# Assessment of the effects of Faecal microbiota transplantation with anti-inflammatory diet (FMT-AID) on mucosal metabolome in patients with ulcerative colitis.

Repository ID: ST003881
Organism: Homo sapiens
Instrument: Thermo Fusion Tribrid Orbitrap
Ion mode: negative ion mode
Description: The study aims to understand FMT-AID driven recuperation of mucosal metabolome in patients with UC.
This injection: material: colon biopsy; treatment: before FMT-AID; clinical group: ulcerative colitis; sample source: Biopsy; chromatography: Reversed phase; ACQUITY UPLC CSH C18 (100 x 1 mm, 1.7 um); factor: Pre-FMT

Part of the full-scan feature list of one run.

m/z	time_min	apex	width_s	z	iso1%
343.1559	8.15	1.1e4	7	-	-
392.1830	8.15	1.1e4	16	-	-
385.1508	8.15	8.5e3	7	-	-
261.1345	8.18	1.1e5	7	-	-
360.1301	8.18	1.0e5	11	1	12
369.2185	8.18	8.9e4	7	-	-
387.1662	8.18	6.0e4	11	1	19
509.1966	8.18	4.2e4	9	1	20
185.0819	8.18	3.6e4	94	-	-
303.1387	8.18	2.8e4	9	-	-
396.0516	8.18	2.4e4	7	-	-
417.1766	8.18	2.1e4	9	-	-
285.1134	8.18	1.9e4	7	-	-
200.1292	8.18	1.9e4	7	-	-
384.9356	8.18	1.7e4	30	-	-
262.9119	8.18	1.0e4	57	-	-
117.9248	8.18	8.5e3	23	-	-
198.0407	8.18	7.9e3	9	-	-
323.1614	8.21	3.2e4	9	-	-
364.1252	8.21	3.1e4	161	-	-
381.1161	8.21	3.0e4	7	-	-
279.0422	8.21	2.8e4	23	-	-
203.1290	8.21	2.6e4	12	-	-
258.0205	8.21	1.4e4	106	-	-
361.2234	8.21	1.1e4	11	-	-
265.0719	8.21	9.3e3	11	-	-
296.0324	8.21	8.4e3	19	-	-
163.0611	8.21	7.9e3	18	-	-
569.3671	8.24	7.2e4	7	-	-
202.0907	8.24	5.0e4	9	-	-
241.1447	8.24	2.9e4	14	-	-
313.1084	8.24	1.6e4	7	-	-
312.1455	8.24	1.5e4	9	-	-
203.4988	8.24	1.3e4	48	-	-
411.1063	8.24	1.3e4	11	-	-
745.3091	8.24	9.1e3	7	-	-
200.9863	8.24	7.3e3	51	-	-
184.0438	8.27	3.1e4	23	-	-
403.2340	8.27	1.1e4	11	-	-
193.0589	8.30	6.3e4	7	-	-
